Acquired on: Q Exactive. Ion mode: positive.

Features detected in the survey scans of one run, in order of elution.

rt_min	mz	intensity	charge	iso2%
10.27	268.082	5.3e4	-	-
10.27	188.055	5.0e4	-	-
10.30	260.053	2.4e5	-	-
10.30	630.070	2.1e5	-	-
10.30	249.119	1.8e5	-	-
10.30	187.073	1.3e5	-	-
10.30	251.185	1.3e5	-	-
10.30	626.112	1.2e5	1	-
10.30	320.061	8.0e4	-	-
10.30	132.121	6.2e4	-	-
10.30	653.050	5.4e4	-	-
10.30	322.017	5.1e4	-	-
10.30	219.061	5.0e4	-	-
10.32	368.111	4.9e5	1	-
10.32	192.050	4.5e5	-	-
10.32	340.027	3.4e5	-	-
10.32	213.048	3.2e5	-	-
10.32	133.061	2.2e5	-	-
10.32	631.068	2.0e5	1	-
10.32	189.054	1.3e5	-	-
10.32	615.153	1.1e5	-	-
10.32	616.151	1.0e5	1	-
10.32	324.092	8.9e4	-	-
10.32	209.077	8.8e4	-	-
10.32	177.051	7.5e4	-	-
10.32	142.038	7.4e4	-	-
10.32	231.061	7.0e4	-	-
10.32	229.022	6.6e4	-	-
10.32	155.045	6.2e4	-	-
10.32	158.081	4.8e4	-	-
10.35	141.041	2.8e5	-	-
10.35	248.076	2.6e5	-	-
10.35	205.045	1.4e5	-	-
10.35	143.035	1.0e5	-	-
10.35	757.087	9.6e4	-	-
10.35	235.056	7.0e4	-	-
10.35	325.056	5.9e4	-	-
10.35	276.118	5.7e4	-	-
10.35	306.082	5.4e4	-	-
10.35	315.080	4.8e4	-	-
10.37	186.062	4.8e5	-	-
10.37	277.116	4.0e5	1	-
10.37	230.066	3.1e5	-	-
10.37	233.027	2.9e5	-	-
10.37	187.059	1.3e5	-	-
10.37	360.113	1.1e5	-	-
10.37	356.058	7.2e4	-	-
10.37	319.077	6.8e4	-	-
10.37	266.106	6.8e4	-	-
10.40	241.031	5.0e5	-	-
10.40	251.041	4.4e5	-	-
10.40	250.044	6.8e4	-	-
10.40	211.035	5.2e4	-	-
10.42	275.087	5.2e5	-	-
10.42	322.070	4.0e5	1	-
10.42	271.027	3.0e5	-	-
10.42	248.042	2.7e5	-	-
10.42	272.087	1.1e5	-	-
10.42	292.113	9.3e4	-	-
10.42	345.115	7.1e4	-	-
10.42	259.105	5.4e4	-	-
10.45	88.112	3.8e5	-	-
10.45	218.077	2.7e5	-	-
10.45	418.138	6.7e4	-	-
10.45	233.065	6.6e4	-	-
10.45	347.167	5.9e4	-	-
10.45	143.082	4.9e4	-	-
10.47	235.092	1.6e5	-	-
10.47	365.068	1.5e5	-	-
10.47	255.008	1.5e5	-	-
10.47	232.140	1.3e5	-	-
10.47	344.052	1.1e5	-	-
10.47	424.089	9.1e4	-	-
10.47	287.001	7.9e4	-	-
10.47	223.092	6.3e4	-	-
10.47	401.060	6.0e4	-	-
10.47	260.076	5.6e4	-	-
10.50	442.099	1.1e5	-	-
10.50	277.066	8.6e4	-	-
10.50	139.040	8.5e4	-	-
10.50	349.054	7.9e4	-	-
10.50	236.998	5.4e4	-	-
10.50	174.998	5.2e4	-	-
10.50	268.103	5.1e4	-	-
10.50	233.042	5.0e4	-	-
10.52	206.066	2.5e5	-	-
10.52	351.048	1.6e5	-	-
10.55	142.027	3.4e5	-	-
10.55	164.008	1.0e5	-	-
10.60	209.003	8.0e4	-	-
10.60	330.072	5.1e4	-	-
10.67	221.077	3.9e5	-	-
10.67	245.113	3.4e5	-	-
10.67	262.103	1.7e5	-	-
10.67	70.065	1.4e5	-	-
10.67	319.160	1.2e5	-	-
10.67	204.050	1.2e5	-	-
10.67	264.121	8.6e4	-	-
10.67	333.066	4.9e4	-	-
10.70	290.145	2.2e5	-	-
10.70	243.026	1.6e5	-	-
10.70	250.051	9.6e4	-	-
10.70	245.076	9.0e4	-	-
10.70	219.134	7.5e4	-	-
10.70	301.052	6.9e4	-	-
10.70	246.985	6.8e4	-	-
10.70	178.071	6.2e4	-	-
10.70	349.074	6.0e4	-	-
10.70	164.085	5.8e4	-	-
10.70	164.055	5.6e4	-	-
10.70	305.108	5.4e4	-	-
10.70	317.047	5.3e4	-	-
10.70	276.083	5.2e4	-	-
10.70	284.098	5.2e4	-	-
10.70	371.069	4.9e4	-	-
10.70	307.026	4.8e4	-	-
10.73	357.055	2.1e5	-	-
10.73	184.009	8.9e4	-	-
10.73	244.067	8.4e4	-	-
10.73	118.079	7.5e4	-	-
10.73	89.107	6.5e4	-	-
10.73	151.097	5.1e4	-	-
10.73	310.095	4.9e4	-	-
10.73	261.200	4.8e4	-	-
10.75	234.077	4.9e5	1	13
10.75	270.148	4.5e5	1	-
10.75	230.027	3.3e5	-	-
10.75	248.087	3.2e5	-	-
10.75	387.070	2.1e5	-	-
10.75	283.019	1.8e5	-	-
10.75	391.101	1.8e5	-	-
10.75	262.139	1.3e5	-	-
10.75	299.037	1.1e5	-	-
10.75	338.076	9.5e4	-	-
10.75	304.161	8.4e4	-	-
10.75	386.146	8.2e4	-	-
10.75	285.093	8.0e4	-	-
10.75	160.060	6.7e4	-	-
10.75	261.120	6.5e4	-	-
10.75	328.064	5.6e4	-	-
10.75	72.081	5.3e4	-	-
10.78	281.029	2.6e5	-	-
10.78	214.032	2.5e5	-	-
10.78	246.001	1.1e5	-	-
10.78	388.089	8.7e4	-	-
10.78	289.053	7.4e4	-	-
10.78	382.114	6.9e4	-	-
10.78	386.073	6.9e4	-	-
10.78	264.071	6.2e4	-	-
10.78	831.924	5.7e4	-	-
10.78	390.104	5.6e4	-	-
10.78	271.053	5.4e4	-	-
10.78	355.026	5.1e4	-	-
10.78	301.016	4.9e4	-	-
10.80	340.080	1.4e5	-	-
10.80	333.085	1.0e5	-	-
10.80	321.092	8.5e4	-	-
10.80	198.097	7.5e4	-	-
10.80	248.016	4.9e4	-	-
10.83	224.076	4.1e5	1	-
10.83	260.197	2.9e5	-	-
10.83	347.058	2.3e5	-	-
10.83	131.047	2.0e5	-	-
10.83	247.042	1.8e5	-	-
10.83	306.074	9.3e4	-	-
10.83	89.034	6.8e4	-	-
10.83	161.056	6.4e4	-	-
10.83	341.011	5.2e4	-	-
10.85	418.058	1.4e5	1	-
10.85	223.032	9.5e4	-	-
10.85	478.062	5.0e4	-	-
10.88	313.029	1.6e5	-	-
10.88	194.118	1.2e5	-	-
10.88	448.064	8.4e4	-	-
10.88	142.948	6.8e4	-	-
10.90	201.051	3.4e5	-	-
10.90	149.056	1.8e5	-	-
10.90	447.067	1.4e5	-	-
10.90	324.058	6.4e4	-	-
10.90	183.040	5.2e4	-	-
10.93	389.130	1.0e5	-	-
10.93	503.199	4.8e4	-	-
10.95	710.034	1.2e5	-	-
10.95	705.795	1.1e5	-	-
10.95	766.929	7.3e4	-	-
10.95	767.006	4.8e4	-	-
10.98	824.094	7.1e4	-	-
10.98	551.954	5.3e4	-	-
10.98	725.925	4.8e4	-	-
11.00	546.999	1.0e5	-	-
11.00	567.969	8.9e4	-	-
11.00	618.573	8.7e4	-	-
11.00	246.074	6.8e4	-	-
11.00	545.959	6.5e4	-	-
11.00	175.181	5.5e4	-	-
11.03	383.115	3.7e5	1	-
11.03	617.822	2.8e5	2	-
11.03	706.510	2.1e5	-	-
11.03	627.948	2.1e5	1	42
11.03	618.448	1.8e5	-	-
11.03	617.696	1.1e5	-	-
11.03	525.030	1.0e5	-	-
11.03	589.009	7.9e4	-	-
11.03	831.007	7.7e4	-	-
11.03	507.971	4.9e4	-	-
11.05	706.224	3.5e5	-	-
11.05	706.081	2.8e5	-	-
11.05	291.082	2.6e5	-	-
11.05	380.111	1.8e5	1	-
11.05	706.654	1.2e5	-	-
11.05	291.047	8.0e4	-	-
11.05	574.990	5.3e4	-	-
11.08	342.102	4.1e5	1	-
11.08	618.072	3.9e5	-	-
11.08	706.367	3.2e5	-	-
11.08	239.139	3.0e5	1	-
11.08	705.938	2.4e5	-	-
11.08	830.424	2.0e5	3	-
11.08	906.007	1.7e5	-	-
11.08	200.055	1.6e5	-	-
11.08	823.762	1.2e5	-	-
11.08	182.045	1.1e5	-	-
11.08	413.103	1.0e5	-	-
11.08	173.056	9.6e4	-	-
11.08	146.045	9.5e4	-	-
11.08	601.952	9.1e4	-	-
11.08	344.082	7.8e4	-	-
11.08	426.122	6.2e4	-	-
11.08	437.092	6.1e4	-	-
11.08	307.066	5.6e4	-	-
11.08	274.040	5.3e4	-	-
11.08	213.094	5.3e4	-	-
11.10	174.040	5.3e5	-	-
11.10	225.072	3.1e5	-	-
11.10	618.197	3.0e5	-	-
11.10	219.050	2.8e5	-	-
11.10	208.045	2.5e5	-	-
11.10	337.087	2.2e5	-	-
11.10	823.594	1.3e5	3	-
11.10	135.040	1.2e5	-	-
11.10	172.116	1.1e5	-	-
11.10	753.969	8.7e4	-	-
11.10	201.039	7.7e4	-	-
11.10	128.034	7.6e4	-	-
11.10	766.544	7.5e4	-	-
11.10	560.925	7.0e4	-	-
11.10	249.060	6.6e4	-	-
11.10	276.071	6.2e4	-	-
11.10	410.122	6.1e4	-	-
11.10	172.024	6.0e4	-	-
11.10	259.044	5.3e4	-	-
11.10	336.092	5.2e4	-	-
11.10	215.066	5.0e4	-	-
11.10	277.055	5.0e4	-	-
11.10	319.029	4.9e4	-	-
11.10	306.082	4.8e4	-	-
11.13	190.035	3.4e5	-	-
11.13	529.987	3.1e5	-	-
11.13	348.070	2.9e5	-	-
11.13	484.129	1.5e5	-	-
11.13	310.076	1.4e5	-	-
11.13	905.734	1.2e5	-	-
11.13	294.081	1.2e5	-	-
11.13	137.059	9.0e4	-	-
11.13	759.974	8.8e4	1	53
11.13	279.071	8.7e4	-	-
11.13	217.045	8.6e4	-	-
11.13	165.051	7.1e4	-	-
11.13	426.090	7.0e4	-	-
11.13	307.077	6.7e4	-	-
11.13	382.097	6.4e4	-	-
11.13	336.056	6.4e4	-	-
11.13	988.512	5.5e4	-	-
11.13	272.037	5.0e4	-	-
11.15	617.947	4.0e5	-	-
11.15	293.050	1.6e5	-	-
11.15	349.087	9.3e4	-	-
11.15	241.067	7.9e4	-	-
11.15	988.313	7.6e4	-	-
11.15	620.322	6.2e4	-	-
11.15	162.040	6.0e4	-	-
11.15	315.032	5.7e4	-	-
11.18	584.088	4.4e5	-	-
11.18	422.035	3.8e5	-	-
11.18	585.086	3.3e5	1	-
11.18	441.066	2.7e5	-	-
11.18	235.045	2.2e5	-	-
11.18	163.071	1.8e5	-	-
11.18	277.066	1.5e5	-	-
11.18	823.427	1.5e5	-	-
11.18	766.698	1.4e5	-	-
11.18	350.073	1.0e5	-	-
11.18	200.040	9.6e4	-	-
11.18	365.082	8.8e4	-	-
11.18	144.029	8.7e4	-	-
11.18	189.051	7.5e4	-	-
11.18	360.113	7.1e4	-	-
11.18	454.997	7.1e4	-	-
11.18	247.056	6.9e4	-	-
11.18	232.093	5.8e4	-	-
11.18	319.077	5.2e4	-	-
11.20	405.009	5.7e5	-	-
11.20	246.985	5.0e5	1	-
11.20	192.050	4.1e5	-	-
11.20	334.076	3.4e5	-	-
11.20	323.060	3.3e5	-	-
11.20	423.032	2.5e5	-	-
11.20	489.085	1.2e5	-	-
11.20	426.068	1.1e5	-	-
11.20	683.070	9.6e4	-	-
11.20	97.028	8.7e4	-	-
11.20	361.016	8.7e4	-	-
11.20	296.097	7.2e4	-	-
11.20	288.071	7.1e4	-	-
11.20	356.058	5.7e4	-	-
11.20	337.019	5.3e4	-	-
11.20	439.020	5.0e4	-	-
11.20	322.077	4.9e4	-	-
11.20	351.103	4.8e4	-	-
11.20	187.024	4.8e4	-	-
11.23	305.050	5.1e5	1	-
11.23	406.005	3.3e5	1	-
11.23	261.060	1.8e5	-	-
11.23	338.071	1.4e5	-	-
11.23	476.033	1.3e5	-	-
11.23	831.840	1.1e5	-	-
11.23	589.044	1.0e5	-	-
11.23	191.019	9.6e4	-	-
11.23	334.089	6.4e4	-	-
11.23	281.099	6.1e4	-	-
11.23	350.063	5.9e4	-	-
11.23	366.066	5.5e4	-	-
11.23	301.077	5.0e4	-	-
11.23	160.097	4.8e4	-	-
11.23	331.077	4.8e4	-	-
11.25	366.096	4.2e5	1	-
11.25	369.100	2.3e5	-	-
11.25	231.061	1.6e5	-	-
11.25	905.916	1.4e5	-	-
11.25	905.825	1.3e5	-	-
11.25	458.022	1.2e5	-	-
11.25	906.098	1.2e5	-	-
11.25	351.066	1.0e5	-	-
11.25	708.509	9.4e4	-	-
11.25	398.068	8.2e4	-	-
11.25	301.052	6.8e4	-	-
11.25	426.991	5.6e4	-	-
11.25	343.027	5.2e4	-	-
11.25	361.087	5.0e4	-	-
11.27	830.507	2.6e5	-	-
11.27	364.065	2.1e5	-	-
11.27	292.118	1.5e5	-	-
11.27	343.040	1.2e5	-	-
11.27	619.821	9.0e4	-	-
11.27	590.041	7.4e4	-	-
11.27	708.223	6.4e4	-	-
11.27	164.143	5.0e4	-	-
11.30	303.047	5.4e5	1	-
11.30	382.078	3.3e5	-	-
11.30	830.841	1.4e5	-	-
11.30	321.057	9.8e4	-	-
11.30	708.367	9.8e4	-	-
11.30	381.082	9.1e4	-	-
11.30	706.797	7.3e4	-	-
11.30	163.075	7.0e4	-	-
11.30	151.097	5.7e4	-	-
11.30	367.055	5.5e4	-	-
11.30	987.911	5.4e4	-	-
11.30	537.166	5.0e4	-	-
11.32	131.045	2.9e5	-	-
11.32	175.071	1.4e5	-	-
11.32	70.029	1.3e5	-	-
11.32	832.006	1.1e5	-	-
11.32	830.256	8.5e4	-	-
11.32	708.652	8.1e4	-	-
11.32	462.978	7.2e4	-	-
11.32	387.033	6.2e4	-	-
11.32	768.006	5.4e4	-	-
11.35	132.042	3.6e5	-	-
11.35	830.673	2.6e5	-	-
11.35	157.061	2.1e5	-	-
11.35	707.012	2.1e5	1	32
11.35	201.064	1.6e5	-	-
11.35	200.067	1.2e5	-	-
11.35	831.923	1.2e5	-	-
11.35	289.114	8.7e4	-	-
11.35	237.169	5.3e4	-	-
11.35	99.007	5.0e4	-	-
11.37	216.003	2.8e5	-	-
11.37	830.591	2.5e5	-	-
11.37	215.006	2.5e5	-	-
11.37	706.014	1.4e5	-	-
11.37	620.071	1.3e5	-	-
11.37	906.280	1.1e5	-	-
11.37	766.621	1.1e5	-	-
11.37	711.932	8.9e4	-	-
11.37	832.089	7.2e4	-	-
11.37	393.290	6.5e4	-	-
11.40	993.706	2.6e5	-	-
11.40	993.906	2.6e5	-	-
